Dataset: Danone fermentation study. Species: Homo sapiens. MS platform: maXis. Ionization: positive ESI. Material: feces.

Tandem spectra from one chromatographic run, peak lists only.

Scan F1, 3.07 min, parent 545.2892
peaks = [
    (87.042, 5),
    (89.058, 12),
    (133.084, 11),
    (177.109, 8),
    (233.077, 4),
    (337.105, 24),
    (338.106, 6),
    (349.184, 5),
    (534.296, 18),
    (534.796, 13),
    (542.277, 34),
    (542.778, 20),
    (543.282, 11),
    (545.287, 100)
]

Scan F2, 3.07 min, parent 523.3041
peaks = [
    (87.043, 17),
    (89.059, 46),
    (133.085, 100),
    (155.071, 17),
    (177.112, 55),
    (199.093, 14),
    (219.113, 14),
    (239.143, 13),
    (250.136, 15),
    (327.199, 20),
    (415.244, 16),
    (512.279, 14),
    (520.256, 26),
    (520.762, 19)
]

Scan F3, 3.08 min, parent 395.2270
peaks = [
    (89.058, 100),
    (102.067, 16),
    (133.085, 82),
    (144.076, 58),
    (155.099, 13),
    (163.076, 24),
    (166.093, 21),
    (177.110, 35),
    (188.107, 24),
    (232.127, 16),
    (337.117, 17),
    (360.190, 13),
    (393.199, 16),
    (393.227, 20)
]

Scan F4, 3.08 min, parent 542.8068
peaks = [
    (87.043, 15),
    (89.059, 60),
    (133.086, 57),
    (217.109, 22),
    (277.096, 14),
    (305.151, 13),
    (331.173, 14),
    (337.106, 67),
    (349.183, 14),
    (375.199, 14),
    (409.180, 13),
    (534.301, 100),
    (534.795, 62),
    (535.310, 24)
]

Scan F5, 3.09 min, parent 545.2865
peaks = [
    (89.058, 10),
    (177.113, 3),
    (233.074, 5),
    (337.103, 21),
    (338.105, 4),
    (393.221, 4),
    (534.292, 13),
    (534.800, 12),
    (535.297, 7),
    (542.277, 28),
    (542.783, 13),
    (543.277, 7),
    (543.777, 3),
    (545.287, 100)
]

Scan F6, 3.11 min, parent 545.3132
peaks = [
    (89.058, 17),
    (133.085, 11),
    (177.110, 4),
    (233.078, 11),
    (337.104, 100),
    (338.105, 12),
    (542.277, 8),
    (542.779, 6)
]

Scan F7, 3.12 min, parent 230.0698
peaks = [
    (105.033, 58),
    (106.035, 9),
    (149.058, 17),
    (150.061, 14),
    (160.991, 7),
    (163.027, 6),
    (179.002, 19),
    (181.038, 5),
    (197.011, 26),
    (207.053, 8),
    (215.022, 37),
    (216.025, 5),
    (225.063, 7),
    (230.070, 100)
]

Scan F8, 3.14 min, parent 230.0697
peaks = [
    (105.032, 54),
    (106.036, 7),
    (149.058, 14),
    (150.063, 8),
    (160.991, 6),
    (163.026, 5),
    (179.001, 13),
    (181.038, 4),
    (197.012, 25),
    (207.055, 7),
    (212.096, 3),
    (215.022, 26),
    (225.063, 5),
    (230.070, 100)
]

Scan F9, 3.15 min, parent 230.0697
peaks = [
    (105.032, 57),
    (106.036, 7),
    (145.015, 4),
    (149.058, 14),
    (150.063, 10),
    (160.991, 6),
    (163.028, 8),
    (179.001, 14),
    (181.037, 6),
    (197.011, 24),
    (207.052, 6),
    (215.022, 37),
    (225.064, 5),
    (230.070, 100)
]

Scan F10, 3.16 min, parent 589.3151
peaks = [
    (89.059, 17),
    (133.086, 10),
    (177.110, 7),
    (261.129, 3),
    (349.185, 4),
    (437.226, 4),
    (564.306, 3),
    (578.322, 9),
    (578.819, 10),
    (579.318, 5),
    (586.302, 50),
    (586.809, 28),
    (587.307, 10),
    (589.312, 100)
]

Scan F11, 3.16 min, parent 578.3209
peaks = [
    (89.057, 29),
    (133.085, 36),
    (177.109, 16),
    (217.103, 9),
    (233.082, 10),
    (261.128, 10),
    (349.185, 16),
    (365.133, 100),
    (366.140, 46),
    (367.140, 7),
    (393.210, 8),
    (567.335, 15),
    (567.828, 11),
    (578.321, 23)
]

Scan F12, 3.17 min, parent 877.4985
peaks = [
    (133.087, 1),
    (151.041, 2),
    (173.124, 2),
    (355.016, 1),
    (405.144, 1),
    (462.194, 2),
    (566.166, 1),
    (586.317, 2),
    (589.320, 2),
    (655.227, 1),
    (675.687, 1),
    (873.467, 2),
    (875.577, 1),
    (877.497, 100)
]

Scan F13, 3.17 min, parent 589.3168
peaks = [
    (89.058, 24),
    (133.085, 25),
    (177.112, 10),
    (239.148, 4),
    (393.207, 5),
    (481.260, 4),
    (578.322, 19),
    (578.820, 12),
    (579.316, 6),
    (586.304, 40),
    (586.806, 19),
    (587.313, 11),
    (587.812, 5),
    (589.313, 100)
]

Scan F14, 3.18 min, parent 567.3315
peaks = [
    (87.042, 25),
    (89.058, 78),
    (133.084, 100),
    (177.114, 43),
    (195.124, 18),
    (199.093, 19),
    (221.139, 16),
    (239.144, 16),
    (283.166, 26),
    (375.197, 21),
    (415.260, 15),
    (564.288, 43),
    (564.803, 20),
    (565.288, 25)
]

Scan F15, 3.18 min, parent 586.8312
peaks = [
    (87.043, 22),
    (89.058, 100),
    (107.070, 12),
    (133.085, 81),
    (175.095, 15),
    (177.114, 30),
    (195.122, 20),
    (199.093, 14),
    (221.141, 17),
    (239.150, 22),
    (287.146, 20),
    (327.203, 12),
    (578.315, 49),
    (578.827, 44)
]

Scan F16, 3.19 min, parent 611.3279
peaks = [
    (87.042, 3),
    (89.059, 14),
    (133.085, 11),
    (177.112, 6),
    (233.068, 3),
    (261.139, 3),
    (600.335, 19),
    (600.837, 10),
    (601.338, 4),
    (608.318, 38),
    (608.823, 24),
    (609.318, 13),
    (609.826, 4),
    (611.326, 100)
]

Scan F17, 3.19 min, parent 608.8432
peaks = [
    (89.058, 70),
    (133.084, 72),
    (221.144, 20),
    (261.130, 21),
    (331.172, 16),
    (349.191, 15),
    (365.134, 12),
    (393.208, 28),
    (437.241, 20),
    (481.258, 15),
    (589.336, 15),
    (600.331, 100),
    (600.835, 72),
    (601.332, 32)
]

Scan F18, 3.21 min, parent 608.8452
peaks = [
    (87.043, 17),
    (89.058, 74),
    (133.086, 83),
    (134.089, 15),
    (177.112, 43),
    (239.147, 21),
    (243.123, 18),
    (283.176, 16),
    (437.234, 29),
    (589.341, 23),
    (597.848, 15),
    (600.336, 100),
    (600.838, 52),
    (601.340, 20)
]

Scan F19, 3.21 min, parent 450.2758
peaks = [
    (80.053, 15),
    (87.041, 10),
    (89.058, 97),
    (102.067, 15),
    (111.073, 10),
    (133.085, 100),
    (155.097, 43),
    (156.101, 12),
    (164.105, 13),
    (168.105, 10),
    (177.113, 83),
    (199.122, 26),
    (221.141, 26),
    (233.078, 10)
]

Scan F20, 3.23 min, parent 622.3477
peaks = [
    (87.042, 22),
    (89.058, 71),
    (133.084, 85),
    (177.110, 25),
    (217.106, 21),
    (305.162, 26),
    (349.180, 21),
    (393.210, 31),
    (437.236, 16),
    (481.254, 21),
    (611.362, 19),
    (619.875, 30),
    (620.376, 18),
    (622.346, 100)
]

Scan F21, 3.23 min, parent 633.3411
peaks = [
    (89.058, 8),
    (133.085, 10),
    (177.112, 3),
    (261.134, 3),
    (277.095, 3),
    (437.244, 3),
    (481.262, 3),
    (622.349, 18),
    (622.849, 12),
    (623.350, 6),
    (630.331, 35),
    (630.833, 28),
    (631.339, 13),
    (633.338, 100)
]

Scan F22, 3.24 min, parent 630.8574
peaks = [
    (89.059, 71),
    (133.085, 38),
    (177.110, 11),
    (221.133, 12),
    (305.156, 13),
    (349.188, 19),
    (393.211, 14),
    (481.259, 14),
    (525.293, 12),
    (611.852, 12),
    (619.873, 20),
    (622.347, 100),
    (622.852, 76),
    (623.349, 25)
]

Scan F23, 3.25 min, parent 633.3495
peaks = [
    (87.042, 32),
    (89.058, 100),
    (133.085, 100),
    (134.090, 20),
    (177.111, 29),
    (243.119, 17),
    (283.175, 24),
    (492.284, 16),
    (525.287, 16),
    (622.349, 53),
    (622.847, 32),
    (630.331, 74),
    (630.832, 68),
    (631.344, 31)
]

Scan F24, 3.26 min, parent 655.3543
peaks = [
    (89.058, 9),
    (133.084, 8),
    (177.112, 4),
    (305.153, 3),
    (337.104, 7),
    (338.110, 8),
    (437.235, 3),
    (644.363, 25),
    (644.866, 12),
    (645.367, 4),
    (652.344, 33),
    (652.852, 27),
    (653.354, 12),
    (655.353, 100)
]

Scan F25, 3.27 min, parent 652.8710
peaks = [
    (87.044, 6),
    (89.058, 29),
    (133.085, 19),
    (177.113, 11),
    (261.134, 6),
    (277.092, 6),
    (337.104, 100),
    (338.109, 29),
    (437.241, 7),
    (481.258, 8),
    (633.365, 6),
    (644.363, 32),
    (644.861, 23),
    (645.366, 9)
]

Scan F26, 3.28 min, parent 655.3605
peaks = [
    (89.058, 13),
    (133.084, 19),
    (177.112, 12),
    (221.136, 3),
    (337.104, 14),
    (338.110, 9),
    (393.212, 5),
    (644.363, 15),
    (644.864, 14),
    (645.368, 5),
    (652.344, 33),
    (652.850, 26),
    (653.354, 12),
    (655.354, 100)
]

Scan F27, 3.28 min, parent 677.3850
peaks = [
    (89.058, 27),
    (133.084, 42),
    (177.110, 15),
    (233.067, 10),
    (337.101, 19),
    (349.179, 9),
    (365.135, 35),
    (666.374, 21),
    (666.877, 18),
    (667.377, 10),
    (674.361, 100),
    (674.863, 71),
    (675.364, 32),
    (675.849, 14)
]

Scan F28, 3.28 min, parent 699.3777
peaks = [
    (89.058, 19),
    (133.087, 10),
    (252.077, 5),
    (349.182, 5),
    (481.263, 5),
    (633.378, 5),
    (652.330, 4),
    (688.387, 14),
    (688.887, 10),
    (689.396, 8),
    (696.373, 31),
    (696.879, 34),
    (697.391, 22),
    (699.380, 100)
]

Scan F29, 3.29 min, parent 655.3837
peaks = [
    (87.042, 13),
    (89.058, 100),
    (133.085, 77),
    (177.110, 49),
    (239.152, 17),
    (283.173, 19),
    (327.198, 16),
    (337.103, 37),
    (338.109, 39),
    (644.363, 26),
    (644.859, 24),
    (652.345, 40),
    (652.847, 28),
    (653.350, 18)
]

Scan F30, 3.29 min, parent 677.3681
peaks = [
    (87.043, 4),
    (89.058, 14),
    (133.085, 8),
    (177.112, 5),
    (337.104, 10),
    (365.136, 13),
    (366.138, 3),
    (666.377, 14),
    (666.876, 12),
    (667.374, 5),
    (674.355, 42),
    (674.864, 31),
    (675.355, 13),
    (677.366, 100)
]

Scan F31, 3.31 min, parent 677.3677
peaks = [
    (89.058, 18),
    (133.084, 15),
    (177.110, 8),
    (337.104, 11),
    (365.136, 24),
    (481.257, 4),
    (525.286, 5),
    (666.371, 18),
    (666.876, 12),
    (667.375, 5),
    (674.356, 30),
    (674.865, 23),
    (675.388, 7),
    (677.367, 100)
]

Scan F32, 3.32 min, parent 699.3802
peaks = [
    (89.060, 8),
    (133.085, 9),
    (251.080, 3),
    (337.099, 2),
    (393.200, 2),
    (437.235, 3),
    (481.263, 3),
    (688.387, 13),
    (688.888, 10),
    (689.389, 6),
    (696.369, 23),
    (696.880, 25),
    (697.374, 9),
    (699.379, 100)
]

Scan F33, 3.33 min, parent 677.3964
peaks = [
    (89.058, 82),
    (131.070, 14),
    (133.084, 84),
    (163.072, 13),
    (177.111, 53),
    (243.121, 13),
    (327.200, 22),
    (337.104, 55),
    (365.135, 100),
    (366.131, 13),
    (666.380, 26),
    (674.359, 31),
    (674.860, 17),
    (675.377, 23)
]

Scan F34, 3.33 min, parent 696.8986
peaks = [
    (87.043, 15),
    (89.058, 36),
    (133.085, 51),
    (177.111, 24),
    (305.159, 16),
    (327.201, 13),
    (349.180, 19),
    (437.232, 23),
    (525.284, 17),
    (685.912, 31),
    (686.414, 17),
    (688.384, 100),
    (688.889, 58),
    (689.381, 25)
]

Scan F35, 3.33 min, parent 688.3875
peaks = [
    (89.059, 92),
    (133.085, 97),
    (177.110, 46),
    (287.156, 19),
    (305.161, 20),
    (375.185, 24),
    (393.210, 40),
    (481.259, 26),
    (525.283, 21),
    (677.401, 20),
    (678.396, 18),
    (685.357, 19),
    (686.405, 21),
    (688.388, 100)
]

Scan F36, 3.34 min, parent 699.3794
peaks = [
    (89.058, 9),
    (133.085, 11),
    (177.110, 5),
    (195.120, 2),
    (393.214, 3),
    (437.226, 3),
    (481.263, 4),
    (688.388, 19),
    (688.888, 11),
    (689.387, 6),
    (696.370, 17),
    (696.888, 26),
    (697.393, 12),
    (699.379, 100)
]

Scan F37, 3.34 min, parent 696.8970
peaks = [
    (87.042, 15),
    (89.058, 58),
    (113.059, 12),
    (133.084, 100),
    (134.090, 17),
    (137.061, 16),
    (177.112, 22),
    (251.077, 15),
    (437.235, 18),
    (481.264, 18),
    (688.392, 67),
    (688.893, 35),
    (689.387, 30),
    (694.420, 18)
]

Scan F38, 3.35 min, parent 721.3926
peaks = [
    (89.059, 9),
    (133.085, 8),
    (177.112, 7),
    (472.208, 27),
    (473.213, 8),
    (481.263, 4),
    (710.396, 15),
    (710.905, 20),
    (711.410, 7),
    (718.385, 25),
    (718.898, 25),
    (719.403, 20),
    (719.879, 4),
    (721.391, 100)
]

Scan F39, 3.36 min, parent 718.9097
peaks = [
    (89.057, 36),
    (133.084, 19),
    (283.143, 13),
    (343.164, 12),
    (472.209, 100),
    (473.209, 31),
    (525.290, 12),
    (596.285, 13),
    (699.423, 14),
    (707.927, 15),
    (710.406, 58),
    (710.907, 45),
    (711.406, 28),
    (718.905, 87)
]

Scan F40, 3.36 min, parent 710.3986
peaks = [
    (87.041, 27),
    (89.059, 53),
    (133.085, 100),
    (201.113, 21),
    (305.159, 31),
    (327.201, 26),
    (365.136, 59),
    (366.141, 22),
    (393.206, 22),
    (481.264, 22),
    (699.413, 21),
    (707.929, 30),
    (708.421, 47),
    (710.408, 80)
]

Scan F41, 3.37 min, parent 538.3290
peaks = [
    (87.041, 17),
    (89.058, 82),
    (102.063, 12),
    (124.079, 15),
    (133.085, 100),
    (146.094, 10),
    (155.098, 29),
    (177.112, 92),
    (199.124, 21),
    (221.138, 24),
    (243.151, 15),
    (265.165, 7),
    (325.126, 8),
    (535.288, 12)
]

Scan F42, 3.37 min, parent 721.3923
peaks = [
    (87.043, 5),
    (89.058, 21),
    (133.086, 19),
    (177.112, 5),
    (305.154, 5),
    (472.207, 32),
    (473.212, 11),
    (710.397, 14),
    (710.898, 13),
    (711.407, 6),
    (718.392, 25),
    (718.885, 33),
    (719.407, 11),
    (721.390, 100)
]

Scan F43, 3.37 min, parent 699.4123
peaks = [
    (89.058, 55),
    (133.087, 46),
    (134.088, 11),
    (155.070, 17),
    (177.113, 49),
    (221.138, 16),
    (239.145, 14),
    (243.123, 11),
    (327.199, 16),
    (375.200, 23),
    (688.394, 22),
    (688.892, 20),
    (696.373, 34),
    (699.403, 100)
]

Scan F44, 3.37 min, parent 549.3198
peaks = [
    (89.058, 22),
    (133.085, 34),
    (144.074, 10),
    (166.091, 5),
    (177.111, 20),
    (188.104, 15),
    (210.120, 8),
    (232.131, 10),
    (233.078, 7),
    (254.144, 8),
    (337.105, 100),
    (338.107, 17),
    (505.291, 5),
    (549.320, 7)
]

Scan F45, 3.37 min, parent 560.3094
peaks = [
    (89.059, 13),
    (133.085, 12),
    (166.088, 7),
    (177.110, 4),
    (232.136, 6),
    (254.142, 5),
    (337.105, 6),
    (549.325, 4),
    (549.815, 10),
    (557.304, 17),
    (557.837, 13),
    (558.295, 6),
    (558.330, 9),
    (560.311, 100)
]

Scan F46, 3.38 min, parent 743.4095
peaks = [
    (89.059, 5),
    (133.084, 8),
    (177.114, 6),
    (393.210, 4),
    (525.288, 2),
    (565.301, 2),
    (710.395, 2),
    (732.411, 18),
    (732.919, 15),
    (733.417, 7),
    (740.398, 28),
    (740.911, 36),
    (741.426, 26),
    (743.406, 100)
]

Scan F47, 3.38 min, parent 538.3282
peaks = [
    (87.041, 29),
    (89.059, 66),
    (102.067, 23),
    (124.078, 46),
    (133.084, 100),
    (146.094, 22),
    (155.098, 32),
    (177.111, 95),
    (199.127, 54),
    (221.142, 47),
    (243.155, 31),
    (337.106, 26),
    (523.261, 21),
    (536.282, 16)
]

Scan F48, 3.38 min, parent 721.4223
peaks = [
    (87.041, 24),
    (89.058, 31),
    (133.086, 100),
    (177.114, 43),
    (283.170, 22),
    (404.732, 17),
    (472.211, 46),
    (473.211, 28),
    (710.388, 17),
    (710.890, 19),
    (711.401, 35),
    (718.377, 44),
    (718.897, 57),
    (719.409, 40)
]

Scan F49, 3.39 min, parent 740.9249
peaks = [
    (89.059, 58),
    (133.083, 60),
    (177.110, 38),
    (221.136, 28),
    (251.084, 29),
    (277.093, 30),
    (393.209, 27),
    (481.263, 25),
    (569.323, 24),
    (729.940, 31),
    (730.437, 65),
    (732.414, 100),
    (732.920, 72),
    (738.942, 31)
]

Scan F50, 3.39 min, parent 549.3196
peaks = [
    (89.059, 10),
    (133.085, 9),
    (144.080, 4),
    (166.094, 5),
    (177.111, 3),
    (188.102, 8),
    (210.114, 5),
    (233.077, 17),
    (337.104, 100),
    (338.107, 17),
    (339.104, 4)
]

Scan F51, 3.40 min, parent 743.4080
peaks = [
    (89.058, 6),
    (133.085, 14),
    (177.110, 7),
    (437.234, 4),
    (481.250, 4),
    (525.286, 6),
    (732.415, 29),
    (732.916, 9),
    (733.422, 5),
    (733.923, 5),
    (740.394, 26),
    (740.913, 37),
    (741.417, 20),
    (743.407, 100)
]

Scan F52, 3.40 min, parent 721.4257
peaks = [
    (87.044, 14),
    (89.059, 56),
    (133.085, 100),
    (153.089, 11),
    (175.097, 12),
    (177.111, 29),
    (395.227, 12),
    (472.201, 32),
    (473.218, 20),
    (591.346, 11),
    (602.858, 14),
    (706.986, 11),
    (718.905, 13),
    (719.383, 15)
]

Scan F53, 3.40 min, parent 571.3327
peaks = [
    (87.044, 21),
    (89.058, 89),
    (133.085, 100),
    (144.075, 27),
    (166.089, 23),
    (177.111, 55),
    (188.102, 60),
    (210.116, 44),
    (221.142, 26),
    (232.130, 36),
    (337.104, 19),
    (365.132, 66),
    (568.298, 17),
    (569.351, 30)
]

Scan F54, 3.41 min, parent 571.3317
peaks = [
    (89.059, 72),
    (133.085, 100),
    (144.076, 21),
    (166.089, 39),
    (177.112, 38),
    (188.103, 30),
    (199.125, 16),
    (210.116, 24),
    (221.137, 38),
    (232.128, 27),
    (243.150, 19),
    (365.134, 46),
    (569.337, 15),
    (571.337, 18)
]

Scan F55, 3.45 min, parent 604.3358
peaks = [
    (89.058, 10),
    (133.085, 9),
    (144.076, 5),
    (177.110, 6),
    (232.132, 5),
    (289.103, 34),
    (290.109, 6),
    (293.171, 5),
    (337.110, 5),
    (593.343, 12),
    (601.322, 12),
    (601.855, 28),
    (602.358, 12),
    (604.338, 100)
]

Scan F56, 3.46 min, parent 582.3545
peaks = [
    (89.058, 84),
    (133.085, 100),
    (155.100, 18),
    (177.113, 37),
    (199.126, 27),
    (221.136, 36),
    (265.138, 18),
    (267.155, 18),
    (337.099, 26),
    (367.137, 15),
    (381.123, 18),
    (579.247, 15),
    (579.292, 21),
    (579.332, 23)
]

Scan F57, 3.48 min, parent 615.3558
peaks = [
    (89.058, 66),
    (133.085, 89),
    (166.089, 27),
    (177.112, 77),
    (210.115, 27),
    (221.137, 24),
    (337.103, 25),
    (365.149, 100),
    (366.151, 33),
    (490.234, 41),
    (491.241, 44),
    (492.246, 40),
    (612.333, 25),
    (613.301, 90)
]

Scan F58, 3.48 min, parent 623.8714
peaks = [
    (87.043, 26),
    (89.058, 44),
    (133.088, 35),
    (144.077, 25),
    (299.134, 37),
    (373.173, 38),
    (466.235, 28),
    (498.227, 24),
    (592.322, 30),
    (615.357, 52),
    (615.867, 30),
    (621.296, 35),
    (622.023, 100),
    (623.872, 85)
]

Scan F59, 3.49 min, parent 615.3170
peaks = [
    (89.059, 43),
    (133.084, 26),
    (166.090, 16),
    (177.110, 35),
    (202.084, 27),
    (325.150, 20),
    (365.146, 78),
    (366.148, 25),
    (367.150, 22),
    (490.227, 25),
    (491.234, 29),
    (594.330, 16),
    (613.306, 100),
    (615.311, 94)
]

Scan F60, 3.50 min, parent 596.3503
peaks = [
    (166.085, 5),
    (211.122, 6),
    (285.159, 18),
    (343.164, 61),
    (344.172, 100),
    (345.178, 52),
    (346.182, 9),
    (468.247, 13),
    (469.255, 15),
    (470.263, 36),
    (471.267, 9),
    (593.332, 91),
    (594.336, 41),
    (596.350, 20)
]

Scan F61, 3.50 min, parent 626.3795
peaks = [
    (89.058, 85),
    (102.067, 26),
    (131.070, 15),
    (133.086, 100),
    (155.097, 18),
    (177.111, 85),
    (199.125, 40),
    (221.136, 47),
    (283.147, 15),
    (365.134, 16),
    (623.317, 18),
    (623.895, 16),
    (624.292, 18),
    (624.369, 16)
]

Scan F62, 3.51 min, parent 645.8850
peaks = [
    (87.043, 14),
    (89.057, 30),
    (133.088, 21),
    (144.078, 13),
    (149.060, 22),
    (166.084, 14),
    (177.111, 13),
    (333.193, 13),
    (337.103, 100),
    (637.369, 38),
    (642.354, 15),
    (643.292, 13),
    (643.906, 16),
    (645.879, 75)
]

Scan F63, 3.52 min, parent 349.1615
peaks = [
    (149.060, 8),
    (153.090, 11),
    (163.072, 10),
    (228.084, 10),
    (230.103, 9),
    (241.091, 12),
    (255.117, 12),
    (257.132, 21),
    (283.107, 24),
    (284.113, 10),
    (287.094, 9),
    (303.133, 10),
    (347.185, 9),
    (349.157, 100)
]

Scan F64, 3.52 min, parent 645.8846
peaks = [
    (89.058, 49),
    (133.087, 83),
    (149.058, 44),
    (177.107, 61),
    (254.136, 30),
    (276.152, 25),
    (335.191, 33),
    (337.102, 100),
    (438.254, 26),
    (465.150, 29),
    (637.366, 35),
    (642.903, 25),
    (643.409, 32),
    (645.887, 79)
]

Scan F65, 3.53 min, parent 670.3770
peaks = [
    (89.057, 16),
    (131.075, 5),
    (144.075, 5),
    (166.091, 5),
    (177.107, 8),
    (221.135, 6),
    (254.147, 10),
    (659.385, 7),
    (659.883, 9),
    (667.353, 9),
    (667.775, 6),
    (667.892, 19),
    (668.403, 27),
    (670.374, 100)
]

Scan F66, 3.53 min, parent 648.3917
peaks = [
    (89.058, 11),
    (133.084, 8),
    (149.058, 4),
    (155.099, 4),
    (177.112, 13),
    (199.125, 4),
    (221.138, 8),
    (243.146, 4),
    (337.104, 100),
    (338.106, 13)
]

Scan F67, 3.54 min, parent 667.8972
peaks = [
    (89.058, 29),
    (102.066, 14),
    (133.082, 17),
    (149.057, 15),
    (166.089, 12),
    (177.112, 12),
    (337.098, 12),
    (353.152, 12),
    (475.158, 13),
    (659.383, 13),
    (659.891, 32),
    (665.919, 12),
    (666.356, 15),
    (667.892, 100)
]

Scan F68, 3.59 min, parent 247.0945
peaks = [
    (95.077, 8),
    (97.099, 6),
    (122.906, 7),
    (124.089, 10),
    (133.096, 10),
    (163.125, 6),
    (187.128, 7),
    (205.039, 14),
    (207.053, 9),
    (229.127, 12),
    (235.107, 8),
    (237.112, 10),
    (241.190, 8),
    (247.091, 100)
]

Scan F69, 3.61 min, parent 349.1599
peaks = [
    (131.082, 4),
    (163.073, 4),
    (199.092, 5),
    (242.995, 5),
    (249.142, 5),
    (264.082, 4),
    (265.123, 4),
    (287.095, 3),
    (304.190, 4),
    (333.207, 4),
    (340.672, 3),
    (347.109, 4),
    (347.228, 3),
    (349.163, 100)
]

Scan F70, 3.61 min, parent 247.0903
peaks = [
    (120.051, 5),
    (163.020, 6),
    (164.062, 6),
    (171.139, 6),
    (176.115, 7),
    (193.013, 9),
    (201.939, 8),
    (204.015, 8),
    (211.060, 8),
    (215.025, 11),
    (218.061, 9),
    (224.126, 7),
    (235.103, 8),
    (247.092, 100)
]

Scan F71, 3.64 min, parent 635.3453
peaks = [
    (299.136, 25),
    (321.137, 26),
    (337.106, 27),
    (358.145, 24),
    (387.190, 100),
    (406.211, 31),
    (464.211, 36),
    (465.217, 51),
    (466.238, 33),
    (468.260, 30),
    (589.301, 67),
    (590.307, 35),
    (591.321, 52),
    (635.340, 34)
]

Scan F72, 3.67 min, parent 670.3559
peaks = [
    (139.073, 6),
    (228.056, 6),
    (260.148, 6),
    (289.151, 8),
    (290.166, 11),
    (304.178, 13),
    (346.203, 6),
    (349.204, 6),
    (362.193, 11),
    (364.192, 5),
    (422.208, 100),
    (423.209, 30),
    (546.284, 6),
    (670.359, 91)
]

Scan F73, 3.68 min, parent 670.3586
peaks = [
    (290.162, 5),
    (304.181, 5),
    (337.091, 4),
    (349.170, 5),
    (362.195, 5),
    (363.194, 10),
    (364.192, 4),
    (422.207, 100),
    (423.211, 46),
    (424.208, 5),
    (546.290, 17),
    (547.284, 6),
    (668.346, 5),
    (670.358, 100)
]

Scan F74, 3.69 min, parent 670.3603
peaks = [
    (257.131, 3),
    (259.150, 4),
    (290.169, 3),
    (304.182, 5),
    (349.176, 3),
    (362.189, 3),
    (363.194, 5),
    (422.208, 60),
    (423.156, 3),
    (423.213, 20),
    (424.213, 5),
    (546.274, 6),
    (668.342, 3),
    (670.360, 100)
]

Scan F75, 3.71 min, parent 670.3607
peaks = [
    (259.145, 3),
    (290.172, 3),
    (301.154, 4),
    (304.182, 4),
    (334.169, 3),
    (362.188, 7),
    (363.192, 4),
    (364.199, 5),
    (422.207, 68),
    (423.214, 32),
    (424.209, 6),
    (546.274, 7),
    (548.292, 3),
    (670.358, 100)
]

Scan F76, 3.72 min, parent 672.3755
peaks = [
    (290.166, 5),
    (291.173, 7),
    (350.185, 6),
    (362.188, 7),
    (363.192, 7),
    (364.202, 5),
    (422.207, 37),
    (423.214, 29),
    (424.221, 6),
    (489.286, 6),
    (547.292, 7),
    (548.296, 13),
    (670.359, 33),
    (672.376, 100)
]

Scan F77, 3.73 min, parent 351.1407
peaks = [
    (130.088, 19),
    (212.111, 17),
    (224.127, 22),
    (233.124, 17),
    (238.807, 19),
    (292.136, 16),
    (313.063, 17),
    (329.663, 17),
    (331.181, 17),
    (332.073, 16),
    (333.206, 28),
    (335.116, 19),
    (349.195, 21),
    (351.142, 100)
]

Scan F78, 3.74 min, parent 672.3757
peaks = [
    (290.165, 5),
    (350.179, 5),
    (362.186, 7),
    (364.199, 4),
    (416.258, 4),
    (422.206, 17),
    (423.213, 21),
    (424.219, 4),
    (475.271, 5),
    (489.285, 4),
    (548.295, 9),
    (549.294, 5),
    (670.359, 15),
    (672.374, 100)
]

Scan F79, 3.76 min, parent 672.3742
peaks = [
    (290.162, 7),
    (349.172, 7),
    (350.187, 8),
    (362.183, 10),
    (363.193, 11),
    (422.207, 34),
    (423.214, 33),
    (424.223, 20),
    (489.294, 8),
    (504.308, 8),
    (548.297, 15),
    (550.315, 10),
    (670.377, 12),
    (672.376, 100)
]

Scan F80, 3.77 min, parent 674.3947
peaks = [
    (163.074, 22),
    (257.129, 23),
    (291.053, 12),
    (337.104, 29),
    (362.182, 23),
    (365.134, 61),
    (422.208, 37),
    (423.217, 21),
    (424.223, 40),
    (549.307, 13),
    (550.335, 12),
    (671.293, 15),
    (672.375, 82),
    (674.393, 100)
]

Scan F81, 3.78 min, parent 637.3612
peaks = [
    (184.073, 21),
    (285.157, 21),
    (299.142, 21),
    (301.155, 36),
    (337.108, 20),
    (343.166, 40),
    (344.168, 27),
    (466.235, 86),
    (467.235, 62),
    (468.251, 39),
    (591.325, 100),
    (592.322, 78),
    (593.337, 54),
    (637.360, 66)
]

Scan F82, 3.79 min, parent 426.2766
peaks = [
    (143.111, 9),
    (143.975, 9),
    (163.075, 11),
    (163.115, 9),
    (181.088, 9),
    (185.107, 12),
    (257.129, 11),
    (301.189, 56),
    (302.195, 13),
    (311.118, 10),
    (329.027, 9),
    (410.308, 9),
    (424.268, 24),
    (426.275, 100)
]

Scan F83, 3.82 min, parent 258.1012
peaks = [
    (105.036, 27),
    (106.041, 8),
    (143.087, 7),
    (163.076, 16),
    (164.077, 40),
    (179.007, 23),
    (197.011, 26),
    (209.066, 7),
    (209.081, 7),
    (215.020, 28),
    (229.082, 7),
    (238.090, 8),
    (255.052, 12),
    (258.102, 100)
]

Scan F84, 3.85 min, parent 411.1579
peaks = [
    (100.073, 11),
    (149.058, 11),
    (171.070, 11),
    (217.051, 15),
    (219.052, 10),
    (227.055, 10),
    (291.127, 10),
    (351.140, 11),
    (366.237, 11),
    (379.252, 11),
    (382.127, 10),
    (391.206, 12),
    (409.230, 18),
    (411.163, 100)
]

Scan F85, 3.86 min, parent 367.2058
peaks = [
    (158.121, 3),
    (167.107, 3),
    (181.201, 3),
    (204.006, 3),
    (330.668, 3),
    (365.136, 100),
    (365.189, 7),
    (367.207, 19)
]

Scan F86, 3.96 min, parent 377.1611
peaks = [
    (160.990, 4),
    (179.001, 6),
    (197.012, 11),
    (197.082, 5),
    (215.022, 9),
    (258.101, 100),
    (259.104, 6),
    (295.085, 8),
    (313.096, 4)
]

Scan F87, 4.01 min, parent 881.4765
peaks = [
    (343.171, 7),
    (390.216, 12),
    (434.200, 15),
    (506.220, 10),
    (507.236, 14),
    (508.244, 40),
    (509.246, 15),
    (631.314, 41),
    (632.313, 19),
    (633.326, 41),
    (634.334, 13),
    (758.413, 6),
    (879.464, 53),
    (881.483, 100)
]

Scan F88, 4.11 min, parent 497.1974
peaks = [
    (117.066, 4),
    (133.100, 3),
    (175.109, 5),
    (259.093, 52),
    (260.094, 3),
    (261.110, 100),
    (262.115, 7),
    (317.133, 8),
    (318.137, 4),
    (377.157, 11),
    (437.174, 5),
    (451.121, 4),
    (497.196, 54)
]

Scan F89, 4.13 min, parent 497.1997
peaks = [
    (117.068, 6),
    (259.094, 100),
    (260.098, 21),
    (261.108, 57),
    (377.156, 4),
    (437.183, 5),
    (497.203, 23)
]

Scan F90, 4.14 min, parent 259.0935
peaks = [
    (258.108, 1),
    (259.093, 100)
]

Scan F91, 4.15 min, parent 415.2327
peaks = [
    (97.099, 11),
    (125.094, 32),
    (144.096, 10),
    (149.058, 27),
    (167.131, 13),
    (171.100, 11),
    (189.099, 14),
    (227.131, 23),
    (249.064, 11),
    (261.108, 64),
    (269.198, 10),
    (296.110, 12),
    (413.320, 10),
    (415.229, 100)
]
